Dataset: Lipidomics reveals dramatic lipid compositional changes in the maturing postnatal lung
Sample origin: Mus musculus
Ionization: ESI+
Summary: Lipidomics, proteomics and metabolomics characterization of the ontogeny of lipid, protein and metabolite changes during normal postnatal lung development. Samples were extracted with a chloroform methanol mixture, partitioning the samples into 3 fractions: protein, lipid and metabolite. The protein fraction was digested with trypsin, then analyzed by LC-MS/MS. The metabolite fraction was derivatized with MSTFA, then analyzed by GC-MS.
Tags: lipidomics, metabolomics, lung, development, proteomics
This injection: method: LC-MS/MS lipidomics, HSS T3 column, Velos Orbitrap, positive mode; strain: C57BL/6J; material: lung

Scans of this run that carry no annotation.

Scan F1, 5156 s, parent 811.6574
```
184.008 Th / 999
752.612 Th / 447
793.641 Th / 214
753.542 Th / 174
751.622 Th / 90
628.657 Th / 72
538.519 Th / 66
184.910 Th / 51
617.911 Th / 43
794.589 Th / 37
754.605 Th / 33
537.639 Th / 29
726.627 Th / 28
769.659 Th / 27
629.602 Th / 24
671.571 Th / 22
670.517 Th / 21
795.444 Th / 19
524.572 Th / 16
627.542 Th / 16
551.543 Th / 15
566.688 Th / 15
552.620 Th / 14
575.767 Th / 12
723.950 Th / 12
```

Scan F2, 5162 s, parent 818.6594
```
183.993 Th / 999
800.614 Th / 147
677.583 Th / 112
759.619 Th / 83
775.441 Th / 75
185.071 Th / 61
633.632 Th / 50
801.637 Th / 45
663.555 Th / 42
186.059 Th / 42
760.678 Th / 40
547.494 Th / 38
573.533 Th / 30
783.738 Th / 26
601.581 Th / 24
776.423 Th / 24
521.554 Th / 24
519.585 Th / 19
678.589 Th / 19
758.598 Th / 17
782.642 Th / 17
802.449 Th / 14
494.182 Th / 13
532.357 Th / 13
745.558 Th / 13
635.513 Th / 12
701.688 Th / 11
706.844 Th / 10
523.527 Th / 10
756.713 Th / 10
```

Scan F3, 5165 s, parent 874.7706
```
601.528 Th / 999
857.726 Th / 782
575.474 Th / 779
577.594 Th / 708
183.995 Th / 169
603.618 Th / 86
576.462 Th / 85
551.473 Th / 80
839.781 Th / 80
856.743 Th / 65
733.695 Th / 57
600.588 Th / 45
573.493 Th / 45
728.559 Th / 43
689.756 Th / 42
815.659 Th / 30
647.577 Th / 28
185.058 Th / 28
313.289 Th / 25
619.548 Th / 21
578.662 Th / 18
553.432 Th / 18
756.616 Th / 17
645.551 Th / 17
731.635 Th / 17
186.025 Th / 16
629.587 Th / 16
814.756 Th / 16
745.449 Th / 16
593.519 Th / 16
597.521 Th / 15
789.576 Th / 14
591.705 Th / 13
602.559 Th / 12
599.369 Th / 12
590.562 Th / 12
```

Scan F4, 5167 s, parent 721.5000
```
183.997 Th / 999
703.608 Th / 549
597.669 Th / 228
661.524 Th / 223
704.514 Th / 126
663.498 Th / 124
591.514 Th / 107
185.076 Th / 94
609.835 Th / 90
497.290 Th / 88
689.611 Th / 80
349.366 Th / 70
575.667 Th / 67
271.218 Th / 67
521.638 Th / 66
461.312 Th / 63
537.710 Th / 63
457.370 Th / 62
479.473 Th / 60
573.334 Th / 57
551.449 Th / 56
483.457 Th / 55
545.708 Th / 53
507.439 Th / 52
579.713 Th / 51
547.849 Th / 49
665.341 Th / 48
677.651 Th / 46
644.557 Th / 46
467.566 Th / 45
366.405 Th / 44
489.383 Th / 44
623.516 Th / 44
415.270 Th / 44
455.296 Th / 44
686.470 Th / 44
```

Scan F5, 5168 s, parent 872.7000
```
183.990 Th / 999
855.731 Th / 556
599.465 Th / 300
575.459 Th / 235
551.537 Th / 149
854.821 Th / 75
573.476 Th / 74
577.511 Th / 65
601.460 Th / 41
608.340 Th / 36
504.358 Th / 34
837.726 Th / 34
687.764 Th / 30
627.641 Th / 26
287.196 Th / 24
185.010 Th / 24
812.625 Th / 22
210.180 Th / 19
757.697 Th / 18
813.590 Th / 17
854.074 Th / 15
552.602 Th / 14
185.985 Th / 13
617.604 Th / 13
799.111 Th / 13
829.616 Th / 11
549.575 Th / 11
785.691 Th / 10
```

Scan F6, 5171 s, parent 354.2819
```
103.059 Th / 999
175.061 Th / 621
337.202 Th / 307
336.322 Th / 77
294.180 Th / 16
```

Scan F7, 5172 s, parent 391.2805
```
279.075 Th / 999
148.948 Th / 824
113.060 Th / 272
260.934 Th / 218
166.954 Th / 206
373.329 Th / 110
374.277 Th / 61
331.179 Th / 52
333.184 Th / 23
334.260 Th / 21
347.298 Th / 17
251.080 Th / 17
331.938 Th / 15
284.312 Th / 14
349.391 Th / 13
235.207 Th / 13
258.149 Th / 12
277.295 Th / 12
275.191 Th / 12
328.134 Th / 11
309.241 Th / 10
```

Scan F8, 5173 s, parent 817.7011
```
184.031 Th / 999
799.750 Th / 227
185.058 Th / 159
774.619 Th / 57
757.577 Th / 54
759.615 Th / 53
186.113 Th / 50
775.582 Th / 50
676.678 Th / 46
758.626 Th / 45
677.574 Th / 45
800.742 Th / 28
743.970 Th / 23
741.759 Th / 22
801.630 Th / 17
645.654 Th / 16
799.044 Th / 15
694.526 Th / 12
729.374 Th / 11
632.869 Th / 11
467.379 Th / 10
773.297 Th / 10
```

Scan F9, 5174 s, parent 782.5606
```
723.476 Th / 999
183.991 Th / 488
724.500 Th / 213
599.561 Th / 166
641.678 Th / 100
764.431 Th / 56
722.633 Th / 40
765.400 Th / 31
523.408 Th / 30
537.574 Th / 24
509.482 Th / 16
551.484 Th / 15
588.039 Th / 15
364.304 Th / 13
577.623 Th / 13
392.380 Th / 11
658.712 Th / 10
```

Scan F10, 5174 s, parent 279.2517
```
164.142 Th / 999
279.254 Th / 800
124.111 Th / 787
236.210 Th / 681
222.195 Th / 562
207.184 Th / 551
150.127 Th / 368
138.127 Th / 363
139.122 Th / 314
153.137 Th / 244
262.226 Th / 197
179.153 Th / 151
98.096 Th / 107
165.137 Th / 103
149.022 Th / 101
110.096 Th / 84
178.158 Th / 79
167.153 Th / 72
141.138 Th / 63
221.200 Th / 62
196.179 Th / 53
113.107 Th / 51
190.158 Th / 44
127.122 Th / 39
219.184 Th / 34
193.169 Th / 28
261.163 Th / 22
261.211 Th / 21
95.085 Th / 21
125.107 Th / 19
121.101 Th / 19
205.168 Th / 17
204.174 Th / 17
219.142 Th / 17
109.100 Th / 16
123.080 Th / 15
```

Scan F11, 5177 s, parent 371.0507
```
328.951 Th / 999
353.204 Th / 446
259.106 Th / 387
355.022 Th / 338
195.017 Th / 223
311.172 Th / 123
295.013 Th / 115
129.007 Th / 115
241.072 Th / 106
146.971 Th / 87
354.175 Th / 72
268.314 Th / 53
312.234 Th / 44
286.924 Th / 41
313.204 Th / 38
352.260 Th / 37
253.045 Th / 36
175.004 Th / 35
286.229 Th / 34
237.133 Th / 31
161.020 Th / 31
335.261 Th / 30
329.890 Th / 28
203.008 Th / 27
170.957 Th / 26
123.021 Th / 24
314.271 Th / 24
268.992 Th / 24
181.089 Th / 20
211.185 Th / 19
177.171 Th / 19
255.060 Th / 19
309.236 Th / 19
315.333 Th / 19
209.147 Th / 19
111.023 Th / 18
```

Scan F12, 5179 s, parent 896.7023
```
551.489 Th / 999
879.760 Th / 884
184.024 Th / 484
837.695 Th / 404
623.595 Th / 350
575.549 Th / 288
599.585 Th / 253
811.601 Th / 219
577.586 Th / 203
838.618 Th / 154
601.597 Th / 130
878.779 Th / 108
625.510 Th / 97
861.808 Th / 93
836.757 Th / 87
597.505 Th / 80
713.616 Th / 69
311.239 Th / 67
549.549 Th / 64
313.279 Th / 49
711.752 Th / 37
595.536 Th / 35
552.582 Th / 34
293.309 Th / 29
755.560 Th / 27
573.473 Th / 26
550.646 Th / 24
756.565 Th / 22
812.743 Th / 21
337.336 Th / 21
691.683 Th / 20
600.340 Th / 20
702.716 Th / 18
880.727 Th / 18
227.131 Th / 17
877.900 Th / 17
```

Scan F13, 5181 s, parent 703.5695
```
184.019 Th / 999
685.635 Th / 282
365.308 Th / 125
364.305 Th / 114
686.641 Th / 59
605.592 Th / 36
643.501 Th / 33
340.358 Th / 31
645.493 Th / 30
667.445 Th / 24
339.330 Th / 19
615.685 Th / 18
571.343 Th / 17
629.550 Th / 14
166.089 Th / 13
297.221 Th / 13
627.525 Th / 11
562.828 Th / 11
617.522 Th / 11
668.614 Th / 10
```

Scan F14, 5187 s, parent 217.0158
```
157.944 Th / 999
199.080 Th / 510
157.142 Th / 294
173.031 Th / 232
175.013 Th / 193
200.136 Th / 175
155.046 Th / 154
182.986 Th / 85
161.144 Th / 67
159.144 Th / 66
189.172 Th / 60
176.010 Th / 60
133.079 Th / 58
171.130 Th / 35
141.148 Th / 33
128.991 Th / 32
174.083 Th / 27
121.088 Th / 25
125.085 Th / 25
198.039 Th / 18
180.149 Th / 16
110.004 Th / 12
203.216 Th / 12
```

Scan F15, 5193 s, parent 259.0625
```
259.063 Th / 999
114.913 Th / 178
217.016 Th / 153
156.959 Th / 115
202.157 Th / 93
216.146 Th / 58
242.189 Th / 32
186.127 Th / 28
201.136 Th / 27
162.972 Th / 24
116.968 Th / 22
216.177 Th / 19
148.014 Th / 17
```

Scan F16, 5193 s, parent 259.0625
```
241.020 Th / 999
242.077 Th / 398
217.044 Th / 378
202.050 Th / 311
199.114 Th / 258
216.097 Th / 204
200.142 Th / 135
167.105 Th / 131
163.190 Th / 86
225.060 Th / 83
213.137 Th / 82
149.053 Th / 79
156.913 Th / 66
154.023 Th / 63
123.056 Th / 53
185.124 Th / 53
177.040 Th / 53
215.116 Th / 50
162.199 Th / 46
198.113 Th / 45
201.147 Th / 44
227.062 Th / 43
83.094 Th / 43
173.024 Th / 40
179.219 Th / 38
123.988 Th / 32
147.041 Th / 30
97.003 Th / 30
217.826 Th / 30
84.084 Th / 28
139.115 Th / 21
156.035 Th / 21
224.210 Th / 21
113.052 Th / 19
166.115 Th / 18
229.998 Th / 17
```

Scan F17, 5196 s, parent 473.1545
```
195.034 Th / 999
237.081 Th / 366
417.216 Th / 208
116.967 Th / 175
361.153 Th / 149
103.075 Th / 107
325.159 Th / 35
267.119 Th / 26
123.041 Th / 25
195.098 Th / 23
341.156 Th / 22
209.077 Th / 20
134.978 Th / 19
253.140 Th / 18
181.082 Th / 18
100.111 Th / 17
414.297 Th / 14
193.080 Th / 14
359.694 Th / 14
318.124 Th / 13
266.820 Th / 13
182.139 Th / 13
290.913 Th / 12
```

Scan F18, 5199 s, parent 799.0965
```
739.569 Th / 999
781.730 Th / 961
755.514 Th / 888
183.994 Th / 869
657.524 Th / 574
780.592 Th / 571
740.534 Th / 496
658.530 Th / 372
741.606 Th / 330
756.523 Th / 229
543.487 Th / 220
525.443 Th / 193
429.081 Th / 144
675.563 Th / 143
615.728 Th / 119
555.198 Th / 116
411.080 Th / 114
392.977 Th / 110
505.156 Th / 107
533.428 Th / 103
676.790 Th / 100
551.937 Th / 100
725.283 Th / 95
627.697 Th / 92
575.371 Th / 92
669.478 Th / 89
432.424 Th / 82
451.268 Th / 82
605.020 Th / 79
446.750 Th / 77
462.393 Th / 72
700.671 Th / 70
377.280 Th / 69
506.094 Th / 68
539.337 Th / 67
514.459 Th / 65
```

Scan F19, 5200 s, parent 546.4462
```
529.358 Th / 999
447.385 Th / 714
528.451 Th / 599
486.301 Th / 111
487.331 Th / 110
511.303 Th / 96
488.237 Th / 88
156.103 Th / 67
483.041 Th / 60
460.297 Th / 60
538.078 Th / 56
383.300 Th / 51
504.764 Th / 46
489.109 Th / 43
513.291 Th / 40
415.217 Th / 39
341.201 Th / 39
294.152 Th / 39
510.499 Th / 39
519.299 Th / 36
291.220 Th / 36
138.035 Th / 36
437.103 Th / 34
346.241 Th / 34
137.063 Th / 34
537.018 Th / 34
197.087 Th / 32
449.351 Th / 32
503.336 Th / 32
267.180 Th / 32
293.086 Th / 30
300.089 Th / 30
512.378 Th / 30
135.103 Th / 28
211.985 Th / 28
284.094 Th / 28
```

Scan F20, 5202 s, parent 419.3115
```
275.047 Th / 999
127.084 Th / 537
401.338 Th / 316
293.095 Th / 258
85.078 Th / 166
377.083 Th / 130
148.947 Th / 113
402.155 Th / 111
361.252 Th / 75
363.071 Th / 69
359.173 Th / 63
261.250 Th / 60
345.228 Th / 55
289.174 Th / 53
362.214 Th / 45
141.120 Th / 44
113.132 Th / 30
194.988 Th / 28
358.284 Th / 27
167.034 Th / 26
410.849 Th / 26
273.252 Th / 24
217.129 Th / 22
187.131 Th / 20
321.160 Th / 20
303.136 Th / 19
279.147 Th / 18
373.340 Th / 18
213.058 Th / 17
360.115 Th / 16
257.094 Th / 15
237.101 Th / 15
221.036 Th / 14
163.058 Th / 14
225.235 Th / 14
285.248 Th / 13
```

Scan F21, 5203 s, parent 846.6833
```
183.986 Th / 999
829.747 Th / 372
573.606 Th / 313
828.700 Th / 233
549.503 Th / 218
601.575 Th / 191
575.572 Th / 173
184.985 Th / 132
551.654 Th / 113
787.557 Th / 95
547.496 Th / 95
661.462 Th / 94
786.692 Th / 66
185.985 Th / 66
608.570 Th / 64
705.639 Th / 58
803.696 Th / 51
577.444 Th / 36
524.659 Th / 28
590.657 Th / 26
313.251 Th / 26
811.709 Th / 24
825.145 Th / 24
271.032 Th / 23
393.063 Th / 22
728.670 Th / 20
704.779 Th / 20
802.632 Th / 19
663.504 Th / 18
176.221 Th / 18
723.562 Th / 18
715.514 Th / 17
637.500 Th / 17
816.617 Th / 17
548.600 Th / 16
647.851 Th / 16
```

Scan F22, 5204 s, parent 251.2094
```
154.076 Th / 999
233.247 Th / 540
191.096 Th / 410
194.123 Th / 407
234.149 Th / 324
139.101 Th / 254
193.156 Th / 244
179.212 Th / 225
124.110 Th / 139
138.158 Th / 133
123.132 Th / 112
153.136 Th / 110
208.166 Th / 104
215.265 Th / 103
180.086 Th / 97
209.187 Th / 79
175.083 Th / 66
152.141 Th / 63
205.154 Th / 56
137.158 Th / 53
165.095 Th / 51
178.191 Th / 49
140.066 Th / 42
216.977 Th / 38
112.114 Th / 31
195.213 Th / 30
155.094 Th / 29
110.024 Th / 28
181.105 Th / 28
117.145 Th / 27
223.275 Th / 25
135.103 Th / 24
177.223 Th / 23
166.064 Th / 19
133.943 Th / 19
111.087 Th / 17
```

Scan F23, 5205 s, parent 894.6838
```
835.668 Th / 999
711.714 Th / 201
836.626 Th / 109
877.738 Th / 98
549.600 Th / 57
809.660 Th / 56
184.049 Th / 52
834.700 Th / 29
575.499 Th / 28
621.592 Th / 27
876.538 Th / 26
597.571 Th / 18
709.584 Th / 18
712.756 Th / 15
649.630 Th / 13
599.557 Th / 12
689.596 Th / 11
547.597 Th / 10
```

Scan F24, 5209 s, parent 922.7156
```
577.526 Th / 999
905.782 Th / 782
837.687 Th / 688
649.571 Th / 230
575.525 Th / 173
623.533 Th / 165
601.553 Th / 133
625.597 Th / 108
863.733 Th / 96
686.433 Th / 83
576.540 Th / 67
313.238 Th / 67
603.615 Th / 52
311.190 Th / 52
904.705 Th / 45
862.620 Th / 38
887.860 Th / 37
293.164 Th / 30
864.606 Th / 28
339.400 Th / 27
599.687 Th / 23
579.528 Th / 22
840.655 Th / 22
663.796 Th / 21
650.697 Th / 20
624.543 Th / 19
647.733 Th / 19
783.817 Th / 19
906.756 Th / 19
590.644 Th / 18
811.748 Th / 18
621.735 Th / 18
904.034 Th / 17
627.644 Th / 17
578.541 Th / 17
691.583 Th / 17
```

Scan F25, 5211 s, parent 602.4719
```
584.407 Th / 999
585.491 Th / 578
566.386 Th / 349
544.343 Th / 239
514.321 Th / 193
542.320 Th / 178
586.547 Th / 177
156.158 Th / 147
558.426 Th / 138
526.428 Th / 127
543.352 Th / 124
517.283 Th / 118
440.251 Th / 114
252.256 Th / 106
439.368 Th / 101
527.213 Th / 99
471.207 Th / 95
442.337 Th / 89
319.191 Th / 88
474.302 Th / 80
284.250 Th / 79
138.180 Th / 79
356.299 Th / 78
559.500 Th / 78
413.207 Th / 78
540.641 Th / 75
525.527 Th / 75
379.318 Th / 74
266.219 Th / 73
273.737 Th / 72
371.120 Th / 68
366.251 Th / 67
476.499 Th / 67
415.159 Th / 67
530.328 Th / 62
157.120 Th / 61
```

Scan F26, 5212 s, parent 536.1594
```
299.059 Th / 999
281.049 Th / 507
149.044 Th / 444
415.034 Th / 387
344.974 Th / 237
359.025 Th / 171
167.054 Th / 161
417.853 Th / 117
476.866 Th / 105
223.062 Th / 95
221.083 Th / 86
341.015 Th / 78
239.093 Th / 53
358.842 Th / 38
320.918 Th / 36
326.963 Th / 28
225.040 Th / 28
355.067 Th / 27
100.112 Th / 20
503.104 Th / 16
322.912 Th / 16
302.909 Th / 15
451.860 Th / 15
392.848 Th / 14
434.852 Th / 14
97.101 Th / 11
109.100 Th / 11
283.028 Th / 10
```

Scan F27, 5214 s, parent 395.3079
```
377.268 Th / 999
335.102 Th / 288
378.244 Th / 203
337.193 Th / 192
307.233 Th / 178
359.297 Th / 166
151.106 Th / 142
283.050 Th / 132
336.032 Th / 102
351.191 Th / 101
193.149 Th / 100
293.288 Th / 98
361.180 Th / 89
170.997 Th / 83
251.121 Th / 81
353.243 Th / 81
278.848 Th / 75
137.118 Th / 75
267.039 Th / 64
223.079 Th / 60
291.222 Th / 58
290.164 Th / 54
165.059 Th / 53
209.051 Th / 53
319.084 Th / 52
305.200 Th / 52
339.179 Th / 52
349.249 Th / 51
229.153 Th / 49
206.099 Th / 47
380.959 Th / 46
177.170 Th / 45
111.140 Th / 44
247.311 Th / 44
303.158 Th / 42
299.694 Th / 42
```

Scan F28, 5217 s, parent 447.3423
```
289.082 Th / 999
141.085 Th / 643
307.156 Th / 301
85.120 Th / 169
99.073 Th / 146
148.969 Th / 64
431.113 Th / 36
429.437 Th / 29
289.843 Th / 14
167.040 Th / 10
```

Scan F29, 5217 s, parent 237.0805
```
116.967 Th / 999
196.038 Th / 952
195.034 Th / 568
117.970 Th / 477
178.121 Th / 84
134.977 Th / 70
229.200 Th / 31
231.134 Th / 28
152.989 Th / 27
208.069 Th / 26
152.999 Th / 25
115.042 Th / 24
```

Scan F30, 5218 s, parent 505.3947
```
487.466 Th / 999
488.351 Th / 553
445.294 Th / 282
447.363 Th / 275
446.362 Th / 171
269.287 Th / 109
469.505 Th / 107
431.188 Th / 82
211.051 Th / 80
221.163 Th / 78
462.190 Th / 68
347.276 Th / 68
250.276 Th / 67
393.469 Th / 65
448.370 Th / 64
497.432 Th / 63
229.082 Th / 63
357.270 Th / 61
311.163 Th / 60
417.185 Th / 59
470.319 Th / 55
389.275 Th / 52
267.166 Th / 50
471.333 Th / 50
429.083 Th / 49
423.246 Th / 48
387.279 Th / 48
260.140 Th / 47
283.006 Th / 46
257.079 Th / 45
277.186 Th / 44
255.104 Th / 44
461.033 Th / 42
151.189 Th / 42
428.000 Th / 41
296.076 Th / 40
```

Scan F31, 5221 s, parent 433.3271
```
98.984 Th / 999
149.022 Th / 320
210.948 Th / 268
208.952 Th / 195
212.946 Th / 50
320.918 Th / 40
433.328 Th / 30
238.998 Th / 19
265.916 Th / 14
142.946 Th / 14
96.029 Th / 13
410.134 Th / 12
305.378 Th / 12
257.767 Th / 12
378.403 Th / 12
321.014 Th / 12
```

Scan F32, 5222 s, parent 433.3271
```
275.069 Th / 999
289.136 Th / 914
320.898 Th / 799
141.051 Th / 510
322.903 Th / 487
127.109 Th / 449
85.081 Th / 360
415.270 Th / 276
293.143 Th / 230
416.271 Th / 199
307.212 Th / 182
149.008 Th / 179
211.054 Th / 100
99.048 Th / 95
375.217 Th / 79
319.009 Th / 79
345.089 Th / 76
208.959 Th / 63
323.956 Th / 57
373.241 Th / 51
239.102 Th / 37
417.364 Th / 31
397.316 Th / 29
321.932 Th / 29
167.096 Th / 28
361.306 Th / 26
221.134 Th / 25
351.227 Th / 21
271.128 Th / 20
213.167 Th / 18
235.293 Th / 17
405.249 Th / 17
371.390 Th / 17
360.356 Th / 17
217.157 Th / 17
272.281 Th / 17
```

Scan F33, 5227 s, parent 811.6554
```
184.006 Th / 999
752.549 Th / 554
793.700 Th / 231
753.563 Th / 173
751.706 Th / 77
628.528 Th / 56
726.628 Th / 48
185.046 Th / 46
618.052 Th / 39
537.645 Th / 27
629.629 Th / 26
671.639 Th / 26
794.738 Th / 25
551.633 Th / 25
538.526 Th / 24
754.583 Th / 17
521.447 Th / 16
552.617 Th / 16
605.551 Th / 14
769.616 Th / 14
627.578 Th / 14
670.665 Th / 14
729.683 Th / 12
208.049 Th / 12
617.389 Th / 12
714.722 Th / 12
523.383 Th / 12
775.267 Th / 11
527.473 Th / 11
777.539 Th / 11
795.759 Th / 11
623.515 Th / 11
607.708 Th / 11
```

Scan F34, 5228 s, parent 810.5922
```
751.557 Th / 999
183.994 Th / 450
752.527 Th / 236
627.559 Th / 149
537.505 Th / 109
750.550 Th / 107
792.582 Th / 93
725.576 Th / 71
551.534 Th / 52
793.618 Th / 44
669.616 Th / 32
728.582 Th / 31
523.523 Th / 29
565.643 Th / 25
628.773 Th / 22
753.675 Th / 20
774.585 Th / 19
766.610 Th / 17
686.766 Th / 15
775.685 Th / 13
524.379 Th / 12
734.683 Th / 12
626.654 Th / 11
506.512 Th / 11
```

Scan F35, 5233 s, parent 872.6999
```
184.015 Th / 999
855.747 Th / 448
575.499 Th / 272
551.541 Th / 191
599.492 Th / 186
573.499 Th / 82
577.560 Th / 67
601.573 Th / 59
855.132 Th / 57
837.798 Th / 52
608.444 Th / 47
185.023 Th / 39
687.680 Th / 39
627.604 Th / 22
504.255 Th / 21
813.794 Th / 19
856.571 Th / 19
742.421 Th / 13
784.938 Th / 12
313.280 Th / 11
576.652 Th / 10
553.714 Th / 10
600.526 Th / 10
```

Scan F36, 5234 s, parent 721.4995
```
183.986 Th / 999
661.547 Th / 446
703.658 Th / 381
597.529 Th / 347
704.524 Th / 342
623.678 Th / 246
537.505 Th / 229
663.475 Th / 211
497.412 Th / 180
185.157 Th / 164
327.253 Th / 149
591.427 Th / 138
507.529 Th / 120
483.421 Th / 118
338.045 Th / 101
527.300 Th / 100
575.542 Th / 97
311.187 Th / 97
636.233 Th / 94
703.051 Th / 93
423.395 Th / 92
535.372 Th / 90
443.143 Th / 87
449.240 Th / 84
599.301 Th / 82
631.626 Th / 81
686.772 Th / 80
325.050 Th / 80
475.323 Th / 79
625.866 Th / 77
387.263 Th / 74
559.329 Th / 74
605.424 Th / 74
619.393 Th / 73
485.433 Th / 73
664.511 Th / 73
```

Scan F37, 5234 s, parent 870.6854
```
183.987 Th / 999
853.819 Th / 136
811.635 Th / 86
551.559 Th / 82
597.435 Th / 71
575.520 Th / 55
685.728 Th / 54
852.742 Th / 50
549.573 Th / 49
785.639 Th / 49
573.504 Th / 34
812.747 Th / 30
523.727 Th / 29
687.700 Th / 24
608.513 Th / 21
625.725 Th / 20
599.638 Th / 16
810.550 Th / 16
835.728 Th / 14
184.794 Th / 12
606.545 Th / 12
504.408 Th / 12
796.530 Th / 12
603.510 Th / 11
502.482 Th / 11
854.599 Th / 11
524.520 Th / 11
758.599 Th / 10
```

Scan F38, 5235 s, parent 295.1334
```
277.183 Th / 999
237.030 Th / 871
223.166 Th / 350
235.095 Th / 256
222.261 Th / 210
252.310 Th / 193
238.196 Th / 186
278.214 Th / 176
179.206 Th / 123
221.134 Th / 101
253.187 Th / 97
251.283 Th / 97
267.212 Th / 97
165.142 Th / 91
234.151 Th / 89
123.096 Th / 83
180.145 Th / 64
263.314 Th / 57
139.130 Th / 56
249.261 Th / 55
224.839 Th / 51
262.281 Th / 49
220.098 Th / 49
171.136 Th / 45
211.131 Th / 45
153.137 Th / 42
198.141 Th / 41
137.080 Th / 41
169.091 Th / 41
98.880 Th / 40
209.221 Th / 38
164.205 Th / 37
194.237 Th / 34
155.048 Th / 34
195.188 Th / 33
178.176 Th / 33
```

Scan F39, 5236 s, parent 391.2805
```
279.099 Th / 999
148.967 Th / 995
113.103 Th / 331
261.068 Th / 190
166.978 Th / 149
373.208 Th / 109
374.335 Th / 42
259.967 Th / 35
334.373 Th / 30
233.195 Th / 21
333.084 Th / 19
251.170 Th / 17
303.241 Th / 16
331.270 Th / 13
332.154 Th / 13
347.316 Th / 12
327.364 Th / 12
307.211 Th / 12
279.880 Th / 10
```

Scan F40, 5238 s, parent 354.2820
```
103.071 Th / 999
175.068 Th / 604
337.183 Th / 323
336.307 Th / 60
335.394 Th / 11
294.099 Th / 10
```
